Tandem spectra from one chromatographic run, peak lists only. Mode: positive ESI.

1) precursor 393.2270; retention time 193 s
strong (>30%): 352.3141 217.0165 149.0221
medium (5-30%): 351.3157 195.0308 172.1124 69.0732 59.0632

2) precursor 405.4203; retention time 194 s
strong (>30%): 405.4184
medium (5-30%): 237.2333
weak (<5%): 388.2079 370.3505 370.2826 363.1948 345.3112 345.2226 345.2037 341.2460 341.2313 327.2865 327.2138 323.2241 149.0235 138.9679 69.0505

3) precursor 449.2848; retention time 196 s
strong (>30%): 449.2861 367.2802
medium (5-30%): 407.2635 389.2719 348.1966 104.9910
weak (<5%): 389.2497 315.2208 195.0425

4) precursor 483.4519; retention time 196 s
strong (>30%): 483.4449 466.3785 465.2302 423.2478 341.1972 284.1691 283.1763 195.0368 59.0615
medium (5-30%): 442.3427 442.2314 359.2141 341.2396 284.1896 199.0018 158.9939 133.0869 89.0624

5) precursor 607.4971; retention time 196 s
strong (>30%): 607.4972 341.2354 323.2255
medium (5-30%): 549.3215
weak (<5%): 547.2241 413.3268 262.9843 195.0349

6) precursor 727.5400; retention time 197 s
strong (>30%): 667.5185
medium (5-30%): 727.5367 607.4968 443.2675 383.2508 341.2358 327.2217 323.2244 309.2091
weak (<5%): 685.5279 625.5058

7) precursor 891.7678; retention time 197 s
strong (>30%): 891.7637 607.4952 323.2280
medium (5-30%): 813.5275 795.5599 795.4920 735.5625 735.5261 625.5043 607.2889 409.2288 341.2508 341.2313
weak (<5%): 831.4435 813.4924 607.5285 367.2929

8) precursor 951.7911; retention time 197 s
strong (>30%): 667.5153
medium (5-30%): 951.7853 891.7659 607.4954
weak (<5%): 685.5251 383.2471 341.2369 323.2261 309.2067

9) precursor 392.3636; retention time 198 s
strong (>30%): 392.3636 351.3054 234.2048 59.0624
medium (5-30%): 357.0818 346.3310 271.9420 250.1981 233.1884 205.2043 204.1924 150.0262 149.0222
weak (<5%): 375.1667 357.2911 356.2875 332.2908 134.1132

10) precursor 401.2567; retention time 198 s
strong (>30%): 383.3253 341.2287 341.0960 323.2286 289.0726 289.0629
medium (5-30%): 384.3566 384.3179 383.2410 343.1825 323.2114 301.1536 217.0798 147.1268 141.0588 136.9358 121.0988 59.0618

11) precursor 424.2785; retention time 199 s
strong (>30%): 341.2378 323.2241
medium (5-30%): 383.2360 342.2080 342.1871 266.1482 239.1417 237.1515 149.0202
weak (<5%): 401.2629 133.0839

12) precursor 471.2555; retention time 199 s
strong (>30%): 471.2485
medium (5-30%): 411.0427 329.2532 195.0383

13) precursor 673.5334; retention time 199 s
strong (>30%): 673.5247 329.2440
medium (5-30%): 656.4288 631.5084 613.5044 367.2820 195.0364
weak (<5%): 613.4020 548.0353 479.3635 407.2459 389.2640 328.3088

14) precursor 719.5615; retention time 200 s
strong (>30%): 719.5653
medium (5-30%): 675.4982 615.2314 599.1848 599.1633 525.3768 525.2830 244.1889 228.2004 195.0380 193.1620 184.0750 175.1445 163.1463
weak (<5%): 329.2351 244.2039 227.1543 211.1705

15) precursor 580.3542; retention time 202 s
strong (>30%): 195.0348
medium (5-30%): 580.3516 116.9678
weak (<5%): 134.9755

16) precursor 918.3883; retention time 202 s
strong (>30%): 901.3598
medium (5-30%): 918.3889 807.3196
weak (<5%): 783.2847 689.2422

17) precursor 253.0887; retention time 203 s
strong (>30%): 195.0355 116.9679 59.0627
medium (5-30%): 253.0873 134.9781
weak (<5%): 152.9881 114.9517 88.9373

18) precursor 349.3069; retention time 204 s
strong (>30%): 349.3055
medium (5-30%): 332.2917 307.9839
weak (<5%): 331.3109 307.9614 289.2726 235.2038 161.8495 128.9612 121.0279 110.9745 71.0882 59.0626 56.9676

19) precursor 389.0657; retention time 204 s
strong (>30%): 195.0354 116.9676
medium (5-30%): 389.0654 371.0542
weak (<5%): 329.0124 152.9884 134.9780

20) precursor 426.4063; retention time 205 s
strong (>30%): 426.4001 409.3596 409.2957 366.2279 349.3172 343.2383 135.1168 59.0631
medium (5-30%): 391.3568 391.3276 367.2103 267.2599 255.1490 190.1568 149.0196 123.1185 81.0720 59.0719

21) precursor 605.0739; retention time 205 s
strong (>30%): 411.0474 217.0172
medium (5-30%): 605.0722

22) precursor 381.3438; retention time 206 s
strong (>30%): 59.0628
medium (5-30%): 363.3214 321.2228 321.2046 321.0032 298.9432 260.9837 260.9572 240.9872 238.9955 214.9548 200.9700 195.1229 195.0333 172.9441 137.1304
weak (<5%): 364.3269 321.0322

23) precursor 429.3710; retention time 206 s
strong (>30%): 429.3718 371.0544 195.0353 59.0619
medium (5-30%): 353.0464 333.2805 329.0138 310.9925 308.9844 294.9972 268.9485 234.2010 116.9688
weak (<5%): 412.2598 355.1962 329.0020 322.9645 193.0209

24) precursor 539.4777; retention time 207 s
strong (>30%): 539.4719
medium (5-30%): 498.2859 399.1723 217.0177 195.0355 59.0635
weak (<5%): 537.7234 522.4357 522.4221 495.1847 481.3015 479.2957 435.2673 381.3398 355.2660 256.2654 239.0028 116.9708

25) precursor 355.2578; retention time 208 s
strong (>30%): 355.2578
medium (5-30%): 338.3080
weak (<5%): 276.9442 243.1351 237.0211 199.0777 166.0772 165.0666 59.0614

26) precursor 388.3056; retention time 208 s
strong (>30%): 371.3140 129.0543
medium (5-30%): 259.1890 241.1799 147.0649 111.0440 101.0601 71.0871
weak (<5%): 388.3019 353.3062 239.2385 83.0506 57.0720 55.0574

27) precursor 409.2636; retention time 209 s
strong (>30%): 367.2558 349.2397
weak (<5%): 392.2500 349.0650 323.3295 154.1220 59.0620

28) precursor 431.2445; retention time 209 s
strong (>30%): 431.2484 237.0823 195.0351
medium (5-30%): 134.9801 116.9673
weak (<5%): 308.2650 220.8899 59.0634

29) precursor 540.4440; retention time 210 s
strong (>30%): 540.4393
medium (5-30%): 523.4674 523.4229 523.1058 505.4442 505.4026 480.2375 375.9199 327.1986 253.1008 191.1032 177.1151 59.0614
weak (<5%): 523.3803 480.2877 217.0191 133.0891 89.0586

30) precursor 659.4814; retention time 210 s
strong (>30%): 659.4800
medium (5-30%): 650.9590 465.3140 349.2353 195.0344 133.0820
weak (<5%): 657.3637 599.2218 555.3096 535.2273 424.8740 367.2538 341.3350 177.1074 155.1065 128.9523 89.0572 59.0587

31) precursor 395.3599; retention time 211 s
strong (>30%): 395.3609 201.0435 59.0617
medium (5-30%): 378.3226 378.2701 377.3391 335.0573 314.9904 274.9925 274.9001 250.9912 244.9602 232.9819 219.0551 216.9455 195.1204 140.1074 98.9445

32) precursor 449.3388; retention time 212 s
strong (>30%): 449.3338 59.0628
medium (5-30%): 432.3495 389.2443 300.9655 282.9361 282.8803 240.9395 172.1353
weak (<5%): 405.0471 361.0355 344.9415 342.9640 329.3181 284.9659 256.9750 195.0455 179.1452

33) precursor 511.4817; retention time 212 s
strong (>30%): 494.4121 494.3696 390.9744 59.0624
medium (5-30%): 476.4185 475.4317 451.3181 451.2836 408.9821 317.1998 317.1571 283.9185 195.0303 184.0730 164.0181 116.0510 69.0714 59.0707

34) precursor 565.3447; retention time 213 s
strong (>30%): 371.0536 195.0356
medium (5-30%): 329.0076 310.9987 116.9673
weak (<5%): 530.1730 356.0674 353.0445 268.9451

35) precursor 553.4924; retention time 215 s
strong (>30%): 553.4885 195.0354
medium (5-30%): 457.2805 397.2570 359.3705 217.0183 116.9676 59.0620
weak (<5%): 551.6308 536.4354 493.2766 433.2289 431.2527 389.2290 253.0895 241.0152 196.0462 134.9823

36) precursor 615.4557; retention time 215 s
strong (>30%): 555.2590 555.2259 499.2155 421.2354 195.0370
medium (5-30%): 606.9609 598.4137 555.0668 547.3416 529.2511 506.0848 495.2235 495.2109 481.2145 421.2939 341.3411 133.0907 89.0616

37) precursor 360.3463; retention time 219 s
strong (>30%): 342.3091 163.0739
medium (5-30%): 343.3207 343.1534 343.0880 325.3047 265.2542 256.0448 239.0068 214.9558 136.9303 105.0326
weak (<5%): 299.9660 95.0838 83.0873 75.0458 71.0869 57.0769

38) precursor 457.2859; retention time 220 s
strong (>30%): 457.2826 396.9918 323.2208 314.9826 232.9789 59.0628
medium (5-30%): 440.2641 439.3868 422.4177 397.2588 375.0118 374.9613 355.2497 341.2291 336.9702 256.9644 250.9922 180.9745

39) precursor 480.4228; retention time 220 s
strong (>30%): 480.4198 463.4004 281.0492
medium (5-30%): 463.1362 389.3054 371.1014 355.0714 297.0831 253.0913 225.0487 223.0827 223.0638 207.0294 195.0472 133.0832 127.0729 89.0595 59.0623

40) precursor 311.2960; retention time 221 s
strong (>30%): 294.2857 294.1979 293.2766 293.0076 276.2794 253.2572 232.9826 122.1031 69.0715 55.0605
medium (5-30%): 234.2232 221.1150 203.1077 195.0355 168.1543 146.8682 105.0333 83.0871

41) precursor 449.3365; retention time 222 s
strong (>30%): 449.3347 59.0630
medium (5-30%): 431.3463 431.0240 389.0841 388.9380 372.0878 342.9691 284.9491 254.0951 195.0359 194.9626
weak (<5%): 349.2719 300.9581 282.9751 282.9526 240.9493 116.9659

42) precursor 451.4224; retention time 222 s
strong (>30%): 451.4250 433.4001 59.0624
medium (5-30%): 408.9940 392.7353 391.0757 390.9828 390.9715 304.8623 266.2573 232.9764 214.9503 195.0424 191.1779
weak (<5%): 377.3729 339.1027 331.1800 89.0610

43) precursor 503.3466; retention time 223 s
strong (>30%): 468.3817 420.9818 398.9463 383.2480 341.2301 323.2366 309.2048 195.0378 59.0614
medium (5-30%): 501.7253 461.0420 457.4022 443.3169 443.0213 381.3022 356.8948 323.2254 294.9471

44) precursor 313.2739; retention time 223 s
strong (>30%): 149.0232 91.0544
medium (5-30%): 239.2443 205.0838 119.0868
weak (<5%): 313.2697 296.2139 296.1932 295.2974 295.2242 295.2033 253.0334 239.2299 131.0864 118.0795 59.0597 57.0718

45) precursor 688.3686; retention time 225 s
strong (>30%): 688.3680 671.3386 551.2870 549.2714 431.2263
medium (5-30%): 511.2538 285.1733 249.1099 219.0779 185.1085 105.0704
weak (<5%): 686.1720 551.3393 431.2502 403.2088 203.0837 189.0570 153.0054

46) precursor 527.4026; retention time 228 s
strong (>30%): 510.4514 492.4413 467.2138 421.2830 379.0347 328.2125 327.2030 195.0332 59.0632
medium (5-30%): 518.8959 467.3206 445.3681 409.2559 405.2287 405.0270 404.9986 378.9907 133.0850

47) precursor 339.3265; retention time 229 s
strong (>30%): 256.9667 219.0175 158.9962 98.9754
medium (5-30%): 297.0289 279.0295 227.0784 219.0578 218.9539 195.0316 180.9840 177.0066 159.0317 135.1148 116.9884 114.9644 109.1090 67.0550

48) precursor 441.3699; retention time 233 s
strong (>30%): 424.3901 383.3058 380.9581 359.3097 321.2100 298.9489 172.9423 59.0624
medium (5-30%): 406.3749 381.2283 363.2596 358.3116 339.0023 320.9814 275.2078 260.9525 195.0328 188.8970

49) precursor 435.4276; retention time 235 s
strong (>30%): 435.4224 418.2926 375.2787 375.2676 314.9922 100.1114
medium (5-30%): 393.2741 375.1871 333.0063 256.9683 217.0194 196.1390 195.1382 116.9676 100.1210

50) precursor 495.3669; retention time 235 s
strong (>30%): 435.2949 374.9399 217.0212
medium (5-30%): 477.3648 435.3249 430.0769 413.2703 393.2951 393.2811 375.2691 323.3461 216.9508 195.0299 59.0729 59.0669
weak (<5%): 177.0838

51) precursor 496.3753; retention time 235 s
strong (>30%): 496.3734
medium (5-30%): 479.3867 478.3613 461.3590 453.3405 436.3066 283.1931 283.1729 184.0741
weak (<5%): 479.3705 461.3984 355.3623 135.0775 133.0886 133.0797 125.0645 104.1127 89.0628

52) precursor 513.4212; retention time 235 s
strong (>30%): 513.4244 496.3606 471.3080 431.3627 422.3674 59.0624
medium (5-30%): 468.3774 432.3511 340.3477 334.3043 59.0669

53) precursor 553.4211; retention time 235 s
strong (>30%): 553.4211
medium (5-30%): 509.2600 493.3614 217.0178 195.0406 59.0625
weak (<5%): 432.9573 256.9672 128.9532

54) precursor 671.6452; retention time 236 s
strong (>30%): 336.3238 319.2997 59.0626
medium (5-30%): 477.4342 301.2862 240.2304 195.0347 184.0711
weak (<5%): 335.1292 221.2258 184.1688 137.1000 121.0963 60.0603

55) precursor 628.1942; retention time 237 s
strong (>30%): 628.1924 371.1006 355.0694
medium (5-30%): 593.1557 445.1196 429.0881 341.0176 297.0823 281.0504 266.9983 223.0630
weak (<5%): 611.1680 359.0279 299.0608 285.0087 241.0732 207.0308 73.0479

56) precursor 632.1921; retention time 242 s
strong (>30%): 632.1932 375.0954 373.1024 359.0674 357.0715
medium (5-30%): 449.1185 447.1153 374.1094 374.0948 372.1031 358.0745 356.0639 355.0733 343.0130 270.9875 268.9963 225.0620 223.0642

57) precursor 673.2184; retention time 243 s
strong (>30%): 629.2603 560.0539 59.0623
medium (5-30%): 550.9564 488.9043 336.3304 60.0668

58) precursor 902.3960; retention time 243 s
strong (>30%): 885.3626
medium (5-30%): 902.3892 807.3184 767.2873
weak (<5%): 689.2411 649.2100

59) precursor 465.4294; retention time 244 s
strong (>30%): 465.4261 447.4175
medium (5-30%): 385.2896 207.2094 59.0646
weak (<5%): 407.3870 95.0853

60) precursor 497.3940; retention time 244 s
strong (>30%): 497.3887 59.0630
medium (5-30%): 441.2125 284.1756 179.1435 59.0727
weak (<5%): 177.1139 104.1084

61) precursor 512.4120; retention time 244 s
strong (>30%): 512.4151 495.3843 327.2005 219.1767
medium (5-30%): 495.3588 439.3459 439.3252 383.2557 203.1469 163.1106 133.0873 89.0633
weak (<5%): 147.0959 147.0874 119.0827 59.0648

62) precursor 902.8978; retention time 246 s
strong (>30%): 886.3685 885.3645
medium (5-30%): 807.3204 767.2886 689.2418
weak (<5%): 902.8987 808.3222 768.2925 649.2102

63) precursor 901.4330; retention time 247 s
strong (>30%): 885.3641
medium (5-30%): 884.3760 883.3531 783.2967 783.2717 767.2996
weak (<5%): 892.4000 807.3062

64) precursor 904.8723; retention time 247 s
strong (>30%): 887.3750
medium (5-30%): 904.8741 888.3752 886.3707 885.3674 809.3272 769.2968
weak (<5%): 768.2907 691.2466

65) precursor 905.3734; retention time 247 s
strong (>30%): 888.3774
medium (5-30%): 887.3729 886.3702 885.3668
weak (<5%): 810.3289 770.2984 769.2940

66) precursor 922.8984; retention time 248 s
strong (>30%): 885.3621
medium (5-30%): 907.3525 902.3948
weak (<5%): 807.3312 767.2881

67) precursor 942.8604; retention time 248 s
strong (>30%): 942.8681 904.3445
medium (5-30%): 907.3387 904.8232 885.3668 767.2982 552.4169
weak (<5%): 934.3484 888.4119 885.4151 552.3951 59.0624

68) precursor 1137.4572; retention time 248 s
strong (>30%): 1137.4496 943.4189
medium (5-30%): 1079.3999 253.0894 195.0348
weak (<5%): 886.3527 59.0633

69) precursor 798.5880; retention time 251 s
strong (>30%): 391.2831
medium (5-30%): 279.1588 167.0336 149.0231
weak (<5%): 780.5540 408.3129 261.1483 113.1330

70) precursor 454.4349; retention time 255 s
strong (>30%): 454.4310 437.3972 419.3863 413.2688 149.0233 59.0617
medium (5-30%): 437.3633 437.3468 419.3520 401.3675 395.3493 301.1415 279.2344 265.2142 259.2005 113.0645
weak (<5%): 437.4145 169.1131

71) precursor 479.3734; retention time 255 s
strong (>30%): 479.3693 419.3483
medium (5-30%): 461.3558 391.3087 374.9712 335.2619 314.9886 307.2299 297.0914 251.1635 195.0334 165.0905 153.0541 151.0780
weak (<5%): 321.2407 279.1975 265.1924 219.1422

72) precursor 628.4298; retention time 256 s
strong (>30%): 628.4307 569.3580 371.1017 355.0700
medium (5-30%): 593.1525 445.1110 429.0869 281.0508 266.9996 223.0626
weak (<5%): 611.1599 568.2941 568.2581 445.1340 439.3398 359.0292 297.0815 285.0156

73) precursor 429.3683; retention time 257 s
strong (>30%): 429.3721 371.0529 195.0352 59.0624
medium (5-30%): 412.3357 383.3281 329.0122 310.9936 268.9454 193.0198 116.9678
weak (<5%): 368.9926 368.9747 353.0315 328.9932 324.9898 308.9852 221.0077

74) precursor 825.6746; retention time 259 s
strong (>30%): 825.6758 541.3943
medium (5-30%): 808.6512 807.5613 513.0275 349.2581 291.2113 233.1740 175.1321
weak (<5%): 808.6865 808.6085 807.5219 407.2992 253.0865 195.0360 184.0728 117.0887

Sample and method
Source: Mus musculus
Run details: genotype: db/db diabetic; method: positive ion mode; material: Plasma; health: diabetic
Study: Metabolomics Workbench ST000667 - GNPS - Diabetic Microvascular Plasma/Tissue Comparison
